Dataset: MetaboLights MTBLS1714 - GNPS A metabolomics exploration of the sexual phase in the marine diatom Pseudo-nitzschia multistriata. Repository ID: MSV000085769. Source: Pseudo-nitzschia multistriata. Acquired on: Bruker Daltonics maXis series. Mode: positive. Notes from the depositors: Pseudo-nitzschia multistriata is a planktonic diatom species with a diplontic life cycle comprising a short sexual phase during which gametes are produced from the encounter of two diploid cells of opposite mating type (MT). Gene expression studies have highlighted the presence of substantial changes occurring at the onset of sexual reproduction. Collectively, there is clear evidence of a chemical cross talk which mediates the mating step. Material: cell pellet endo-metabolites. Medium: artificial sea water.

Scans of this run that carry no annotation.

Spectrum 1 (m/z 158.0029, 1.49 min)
79.021: 100.0
63.998: 19.0
116.976: 10.4
106.992: 8.6
80.024: 5.1
81.017: 4.9
72.986: 4.0
72.937: 3.6

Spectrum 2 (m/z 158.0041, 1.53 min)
79.021: 100.0
63.998: 16.5
116.976: 11.4
106.992: 7.3
72.986: 5.3
81.017: 4.8

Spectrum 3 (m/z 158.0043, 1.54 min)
79.021: 100.0
63.998: 13.9
106.992: 11.1
116.977: 10.3
72.986: 4.7

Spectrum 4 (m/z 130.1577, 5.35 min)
130.159: 100.0
74.096: 23.0

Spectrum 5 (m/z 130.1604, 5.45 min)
130.159: 100.0
74.096: 22.9

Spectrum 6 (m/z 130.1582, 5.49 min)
130.159: 100.0
74.097: 20.1

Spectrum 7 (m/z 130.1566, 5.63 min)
130.159: 100.0
74.097: 22.6

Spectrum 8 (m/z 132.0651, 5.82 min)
130.159: 100.0
74.096: 21.5
132.066: 5.0

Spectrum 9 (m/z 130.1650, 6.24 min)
74.096: 100.0

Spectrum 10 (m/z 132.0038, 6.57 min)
130.159: 100.0
74.096: 20.7

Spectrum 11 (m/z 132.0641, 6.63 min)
130.159: 100.0
74.097: 20.5
132.066: 5.0

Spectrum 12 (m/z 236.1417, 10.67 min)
142.123: 100.0
136.053: 62.2
236.141: 30.2
138.049: 12.2
143.126: 10.4
96.022: 8.5
123.117: 7.3
85.065: 5.7
124.112: 4.9

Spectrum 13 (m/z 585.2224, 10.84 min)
279.040: 100.0
329.172: 36.6
280.043: 11.3
330.176: 7.4
216.124: 3.8

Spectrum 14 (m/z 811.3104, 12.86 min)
425.137: 100.0
426.140: 25.1
409.162: 12.4
427.138: 8.7

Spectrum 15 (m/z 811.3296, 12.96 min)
409.162: 100.0
425.136: 79.2
410.166: 24.3
426.140: 18.7
427.137: 6.2
411.168: 4.2

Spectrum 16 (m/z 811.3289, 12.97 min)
409.163: 100.0
425.137: 96.5
426.140: 22.0
410.167: 21.3
427.138: 6.8
411.168: 2.9

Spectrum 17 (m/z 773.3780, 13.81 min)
387.194: 100.0
175.016: 75.2
331.131: 71.2
388.197: 18.5
332.135: 16.1
83.049: 7.1
227.048: 5.0
176.019: 4.3
71.049: 4.0
119.049: 3.1
101.060: 3.1
231.079: 2.4
275.069: 2.3
389.198: 2.3

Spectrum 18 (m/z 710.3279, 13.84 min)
324.142: 100.0
409.176: 32.2
277.142: 22.4
325.145: 14.0
155.031: 10.1
410.179: 7.4
123.117: 5.9
326.147: 3.5
81.070: 3.4

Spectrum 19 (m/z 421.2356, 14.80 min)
421.235: 100.0
267.136: 19.2

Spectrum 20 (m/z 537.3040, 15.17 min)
537.304: 100.0
119.050: 4.2
109.101: 3.4
444.348: 3.3
100.113: 2.7
105.070: 2.6
211.112: 2.2
208.206: 2.1
131.086: 1.9
81.070: 1.9
179.086: 1.5
143.086: 1.5
183.117: 1.5
67.055: 1.5
176.143: 1.5

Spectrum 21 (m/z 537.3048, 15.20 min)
537.305: 100.0
444.349: 3.6
109.101: 2.3
100.112: 1.8

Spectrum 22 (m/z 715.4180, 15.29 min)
382.212: 100.0
355.188: 73.3
383.218: 47.6
302.149: 39.1
715.417: 36.8
274.154: 24.8
273.147: 24.3
356.193: 19.3
384.223: 6.5
192.112: 6.1
303.151: 5.4

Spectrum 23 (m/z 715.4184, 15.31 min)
382.213: 100.0
355.190: 87.1
383.218: 50.6
715.421: 44.8
302.149: 34.9
273.147: 26.0
274.154: 23.6
356.194: 19.4
384.223: 13.3
303.153: 6.3
713.405: 5.2
248.139: 5.1

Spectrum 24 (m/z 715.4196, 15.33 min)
382.212: 100.0
355.188: 71.4
383.218: 45.9
715.418: 32.8
302.149: 29.2
273.146: 20.5
356.193: 20.3
274.153: 17.9
192.112: 8.3
384.222: 7.7
177.088: 5.8
357.195: 4.5

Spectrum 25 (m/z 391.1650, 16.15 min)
391.165: 100.0
335.102: 21.9

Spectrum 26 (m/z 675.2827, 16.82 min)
675.283: 100.0
109.101: 16.0
149.096: 5.7
603.189: 4.9
619.220: 4.6

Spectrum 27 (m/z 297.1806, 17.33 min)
297.181: 100.0
109.101: 32.7
74.097: 29.1

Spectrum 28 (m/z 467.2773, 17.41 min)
467.278: 100.0
341.210: 19.0
342.213: 3.6

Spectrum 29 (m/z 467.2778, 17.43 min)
467.278: 100.0
341.209: 19.0
342.211: 3.7

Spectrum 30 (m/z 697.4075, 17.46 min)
697.408: 100.0
543.308: 5.9
637.387: 3.7
544.311: 2.8
184.074: 2.0

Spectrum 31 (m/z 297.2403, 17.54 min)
297.240: 100.0
109.101: 2.9

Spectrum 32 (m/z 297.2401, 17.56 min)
297.240: 100.0
109.101: 3.5
81.070: 3.3

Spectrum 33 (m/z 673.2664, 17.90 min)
673.265: 100.0
109.101: 12.6
149.097: 5.0

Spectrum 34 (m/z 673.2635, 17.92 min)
673.265: 100.0
109.101: 21.8
184.074: 5.2
149.097: 5.2

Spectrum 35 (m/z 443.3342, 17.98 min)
443.334: 100.0

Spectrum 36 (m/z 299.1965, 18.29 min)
299.197: 100.0
298.348: 20.8
299.350: 5.2

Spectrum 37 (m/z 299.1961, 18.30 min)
299.196: 100.0
220.214: 4.6

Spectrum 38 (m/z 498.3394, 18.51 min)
498.340: 100.0
226.952: 14.3
158.964: 7.1

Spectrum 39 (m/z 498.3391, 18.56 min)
498.340: 100.0
226.950: 11.3
340.321: 6.6
90.977: 3.1
158.964: 2.9
341.326: 2.8

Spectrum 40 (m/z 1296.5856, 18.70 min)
659.287: 100.0
660.290: 39.9
977.937: 25.6
977.436: 21.4
978.439: 15.5
1296.587: 8.6
661.293: 8.3
978.940: 6.6
659.788: 3.2
979.442: 2.1

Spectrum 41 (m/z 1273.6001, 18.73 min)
637.305: 100.0
337.024: 53.7
581.243: 46.1
638.309: 41.1
525.180: 39.2
393.086: 38.2
582.246: 14.6
469.118: 14.1
1273.603: 13.7
526.184: 10.6
639.312: 8.7
239.047: 8.6
394.090: 6.3
338.027: 6.2
147.117: 6.2
470.121: 3.4
295.110: 3.1
583.249: 2.8

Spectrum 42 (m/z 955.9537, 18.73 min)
637.305: 100.0
337.024: 48.6
638.308: 38.6
581.242: 34.1
393.086: 12.7
147.117: 11.2
582.246: 11.1
83.049: 9.2
639.311: 8.2
525.180: 8.1
239.047: 6.5
338.027: 6.3
163.016: 4.8
227.047: 4.6
469.118: 4.5
175.016: 4.4
141.070: 2.5
583.249: 2.3

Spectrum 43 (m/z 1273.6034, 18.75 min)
637.305: 100.0
337.024: 57.8
581.243: 47.9
525.181: 41.3
393.087: 40.4
638.308: 40.3
582.246: 15.1
469.118: 14.6
1273.602: 14.0
526.184: 11.6
239.047: 9.0
639.311: 8.6
338.028: 6.9
394.090: 6.8
147.117: 6.6
295.110: 3.4
470.121: 3.4
583.249: 2.9

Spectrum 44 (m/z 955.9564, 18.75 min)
637.305: 100.0
337.024: 47.0
638.309: 37.3
581.243: 35.1
393.086: 12.1
582.246: 11.4
147.117: 11.1
639.312: 9.0
83.049: 8.0
525.180: 7.1
239.047: 6.8
338.027: 5.8
163.016: 4.9
469.117: 4.8
175.015: 4.7
227.047: 4.4
583.249: 2.4
141.070: 2.3

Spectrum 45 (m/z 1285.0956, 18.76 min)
659.287: 100.0
637.305: 74.0
581.242: 45.1
660.290: 35.1
337.024: 35.1
525.180: 33.5
393.086: 27.8
638.308: 27.3
1273.601: 17.3
582.245: 14.4
1274.604: 13.2
526.183: 9.6
469.117: 9.5
661.293: 8.3
639.311: 6.3
239.047: 5.5
394.089: 5.1
1275.608: 4.9

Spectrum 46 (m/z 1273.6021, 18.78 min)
637.305: 100.0
337.024: 49.6
581.243: 42.1
525.180: 36.0
393.086: 35.4
638.308: 35.4
582.246: 13.0
469.117: 12.8
1273.602: 11.6
526.183: 9.7
239.047: 7.9
639.311: 7.4
338.027: 6.1
394.090: 5.8
147.117: 5.7
470.121: 3.1
295.110: 3.0
83.049: 2.5

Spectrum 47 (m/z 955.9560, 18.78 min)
637.305: 100.0
337.024: 51.6
638.308: 37.5
581.242: 32.6
393.086: 12.8
147.117: 12.8
582.246: 10.9
83.049: 10.1
639.311: 8.5
525.180: 7.8
239.047: 7.3
338.027: 5.8
163.016: 5.3
469.117: 4.7
175.016: 4.6
227.047: 4.4
141.070: 2.4
169.076: 2.0

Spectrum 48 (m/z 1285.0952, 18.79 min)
659.286: 100.0
637.305: 71.8
581.242: 45.9
660.290: 37.4
337.023: 35.0
525.180: 32.6
638.308: 27.1
393.086: 25.9
1273.601: 16.3
582.245: 15.2
1274.604: 12.4
469.117: 9.1
526.183: 8.4
661.294: 8.0
639.312: 5.8
239.047: 5.2
338.027: 5.0
1275.608: 4.7

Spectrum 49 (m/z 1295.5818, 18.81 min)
659.287: 100.0
660.290: 36.0
977.937: 22.2
977.435: 20.8
978.439: 12.9
1295.583: 12.2
661.293: 7.9
978.941: 5.4
659.789: 2.7

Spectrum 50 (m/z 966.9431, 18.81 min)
659.286: 100.0
637.304: 86.2
660.289: 43.3
337.024: 36.1
638.308: 29.5
581.242: 27.3
83.049: 9.4
393.086: 9.4
661.291: 8.7
147.117: 8.0
639.311: 8.0
643.291: 7.6
582.243: 7.5
525.179: 6.3
227.047: 4.6
338.027: 4.6
239.046: 4.4
163.016: 4.2

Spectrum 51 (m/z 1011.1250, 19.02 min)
681.413: 100.0
682.417: 47.2
683.420: 11.2
681.915: 7.3
684.423: 2.4

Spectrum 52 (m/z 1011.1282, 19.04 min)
681.412: 100.0
682.416: 46.2
683.419: 10.8
681.914: 6.4
684.421: 2.1

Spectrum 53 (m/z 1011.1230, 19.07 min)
681.412: 100.0
682.415: 46.7
683.419: 12.0
681.914: 6.2

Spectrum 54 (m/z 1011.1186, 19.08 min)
681.412: 100.0
682.416: 45.9
683.419: 10.8
681.914: 5.6

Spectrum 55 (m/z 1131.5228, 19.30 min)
593.276: 100.0
594.279: 36.2
533.254: 29.6
460.225: 16.0
534.257: 13.5
461.233: 13.2
505.223: 10.4
447.217: 7.2
595.281: 5.9
462.236: 5.7
506.225: 4.7
431.185: 4.4

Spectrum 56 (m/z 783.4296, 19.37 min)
783.429: 100.0
555.221: 6.0
329.028: 5.5
228.975: 2.0
556.224: 1.6

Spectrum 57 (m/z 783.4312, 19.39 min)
783.430: 100.0
555.219: 5.5
329.029: 3.6
270.985: 1.8
198.965: 1.4
286.982: 1.3

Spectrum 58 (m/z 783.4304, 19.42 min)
783.430: 100.0
555.221: 4.9
329.028: 4.3
198.965: 1.5
556.224: 1.5
228.975: 1.3
270.987: 1.3

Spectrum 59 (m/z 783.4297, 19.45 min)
783.430: 100.0
555.220: 5.9
329.029: 3.8
270.987: 1.8
198.965: 1.5
556.224: 1.5
168.954: 1.3

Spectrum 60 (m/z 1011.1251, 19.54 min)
681.412: 100.0
682.416: 44.6
683.419: 11.0
684.422: 2.4
681.915: 2.2

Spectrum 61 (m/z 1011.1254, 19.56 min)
681.414: 100.0
682.417: 45.7
683.420: 12.0
681.917: 2.7
684.422: 2.4

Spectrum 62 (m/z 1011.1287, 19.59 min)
681.413: 100.0
682.416: 46.8
683.419: 11.9
681.916: 2.6
109.101: 2.5
684.422: 2.3

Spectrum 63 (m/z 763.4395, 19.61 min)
763.440: 100.0
535.434: 62.6
536.437: 25.7
761.448: 12.5
551.250: 8.3
325.236: 7.3
489.247: 6.9
537.440: 4.7
490.250: 2.5
91.054: 1.9
552.258: 1.9
515.263: 1.8
553.255: 1.7

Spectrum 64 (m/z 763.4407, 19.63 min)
763.440: 100.0
535.434: 93.2
536.438: 30.8
761.449: 17.9
325.235: 13.5
551.251: 10.4
537.441: 7.1
489.247: 5.6
552.255: 3.3
91.055: 3.1
326.237: 2.9

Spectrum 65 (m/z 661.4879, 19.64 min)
659.324: 100.0
661.487: 58.8
109.101: 23.4
119.086: 3.8
147.081: 3.0
135.081: 2.9
157.102: 2.6
91.055: 2.6
107.086: 2.6
110.104: 2.5
143.085: 2.5
185.134: 2.5
105.070: 2.4
67.054: 2.4
197.132: 2.4
195.117: 2.4
121.101: 2.3
145.102: 2.3

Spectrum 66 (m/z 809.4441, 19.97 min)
809.445: 100.0
329.027: 6.5
270.986: 3.4
198.966: 3.1
555.221: 2.8
228.976: 2.7

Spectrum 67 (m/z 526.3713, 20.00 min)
526.372: 100.0
525.375: 30.8

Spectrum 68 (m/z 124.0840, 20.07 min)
124.087: 100.0
122.097: 41.7
83.061: 5.9
106.066: 3.6

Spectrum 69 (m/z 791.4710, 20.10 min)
791.470: 100.0
563.462: 4.8
564.467: 2.6

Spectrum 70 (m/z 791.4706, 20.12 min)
791.472: 100.0
563.460: 8.1
789.470: 3.9
561.450: 3.6
564.467: 2.7

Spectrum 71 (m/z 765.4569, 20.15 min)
765.454: 100.0
285.242: 4.4
489.246: 3.9
491.261: 2.7
311.258: 2.3
511.258: 2.2
517.276: 2.0
733.607: 1.8
211.207: 1.8
97.028: 1.7
79.054: 1.7
91.055: 1.7
67.054: 1.7
490.249: 1.5
93.070: 1.3
521.460: 1.1

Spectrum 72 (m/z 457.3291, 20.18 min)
457.330: 100.0
455.371: 23.0

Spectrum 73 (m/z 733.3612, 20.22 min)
733.361: 100.0
409.175: 6.5
677.299: 4.6

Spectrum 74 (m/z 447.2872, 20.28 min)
447.288: 100.0
445.367: 45.5
